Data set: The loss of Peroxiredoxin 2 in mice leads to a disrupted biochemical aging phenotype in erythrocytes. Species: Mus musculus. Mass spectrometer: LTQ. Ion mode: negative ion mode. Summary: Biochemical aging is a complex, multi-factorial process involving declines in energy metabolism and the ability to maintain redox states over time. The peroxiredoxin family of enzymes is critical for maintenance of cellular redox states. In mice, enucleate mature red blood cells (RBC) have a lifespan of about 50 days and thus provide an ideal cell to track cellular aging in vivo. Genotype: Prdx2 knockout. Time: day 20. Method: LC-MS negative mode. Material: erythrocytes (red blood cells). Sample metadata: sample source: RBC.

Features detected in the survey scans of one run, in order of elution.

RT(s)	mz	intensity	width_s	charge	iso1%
301	449.3	4.5e3	1	1	48
301	303.5	1.8e3	3	-	-
301	327.1	1.2e4	4	-	-
301	474.1	8.1e3	3	-	-
301	226.2	2.9e3	5	-	-
301	398.5	2.2e3	4	-	-
301	321.3	1.9e3	2	-	-
301	399.4	1.7e3	2	-	-
301	550.3	9.8e2	5	-	-
302	266.4	9.0e3	2	-	-
302	338.2	4.6e3	3	-	-
302	265.3	3.7e3	3	-	-
302	504.2	3.6e3	2	1	36
302	126.1	2.4e3	15	-	-
302	381.5	1.9e3	3	-	-
302	527.1	1.8e3	3	-	-
302	528.3	1.3e3	6	-	-
302	731.9	1.2e3	4	-	-
302	423.2	1.1e3	4	-	-
302	325.2	6.6e3	2	-	-
302	202.4	2.1e3	3	-	-
302	309.3	1.7e3	3	-	-
302	444.8	1.3e3	2	-	-
302	540.2	1.0e3	8	-	-
302	370.5	1.5e3	4	-	-
302	490.6	1.5e3	5	-	-
302	415.0	1.4e3	5	-	-
302	470.3	1.3e3	4	-	-
302	296.3	1.1e3	7	-	-
302	336.3	1.0e3	4	-	-
303	526.4	2.0e3	2	-	-
303	460.4	1.4e3	2	-	-
303	500.5	1.3e3	4	-	-
303	858.2	1.2e3	4	-	-
303	560.3	1.1e3	3	-	-
303	402.1	1.1e3	4	-	-
303	700.3	1.0e3	4	-	-
303	495.7	1.0e3	1	-	-
303	344.2	3.2e3	3	-	-
303	440.4	3.1e3	6	-	-
303	403.1	3.0e3	3	-	-
303	287.3	2.4e3	2	-	-
303	634.1	2.4e3	6	-	-
303	387.2	2.3e3	13	-	-
303	758.2	1.7e3	6	1	54
303	405.1	1.3e3	5	-	-
303	861.3	1.3e3	2	-	-
303	482.5	1.3e3	3	-	-
303	260.1	1.2e3	7	-	-
303	794.1	9.7e2	4	-	-
304	298.3	9.8e3	2	-	-
304	408.4	3.9e3	2	-	-
304	359.2	2.9e3	4	-	-
304	763.3	1.9e3	2	-	-
304	459.1	1.7e3	4	-	-
304	393.0	1.5e3	3	-	-
304	746.6	1.4e3	3	-	-
304	420.3	1.4e3	5	-	-
304	598.4	9.6e2	1	-	-
304	484.1	9.6e2	4	-	-
304	221.2	5.0e3	2	-	-
304	428.6	3.0e3	3	-	-
304	371.0	2.2e3	4	-	-
304	439.4	2.1e3	1	-	-
304	450.2	2.1e3	2	-	-
304	431.0	1.5e3	6	-	-
304	308.6	1.5e3	8	-	-
304	302.4	1.4e3	5	-	-
305	267.2	9.7e3	3	-	-
305	239.1	5.0e3	3	-	-
305	648.1	4.6e3	4	-	-
305	210.2	2.6e3	6	-	-
305	544.3	2.3e3	6	-	-
305	859.5	2.1e3	6	-	-
305	222.1	1.9e3	3	-	-
305	651.8	1.9e3	4	-	-
305	459.6	1.8e3	6	-	-
305	826.1	1.4e3	3	-	-
305	670.2	1.2e3	4	-	-
305	438.7	1.2e3	6	-	-
305	299.2	7.4e3	4	-	-
305	285.1	6.2e3	3	-	-
305	649.1	3.4e3	4	-	-
305	300.2	2.7e3	2	-	-
305	647.5	2.1e3	4	-	-
305	522.5	1.7e3	2	-	-
305	754.3	1.7e3	4	-	-
305	426.0	1.6e3	4	-	-
305	384.5	1.6e3	4	-	-
305	635.1	1.5e3	4	-	-
305	756.3	1.2e3	3	-	-
305	485.6	1.0e3	4	-	-
305	371.4	9.7e2	4	-	-
306	417.1	2.9e3	4	-	-
306	245.0	2.8e3	4	-	-
306	170.5	2.6e3	5	-	-
306	264.5	2.2e3	3	-	-
306	442.6	1.9e3	7	-	-
306	502.0	1.9e3	7	-	-
306	499.1	1.5e3	5	-	-
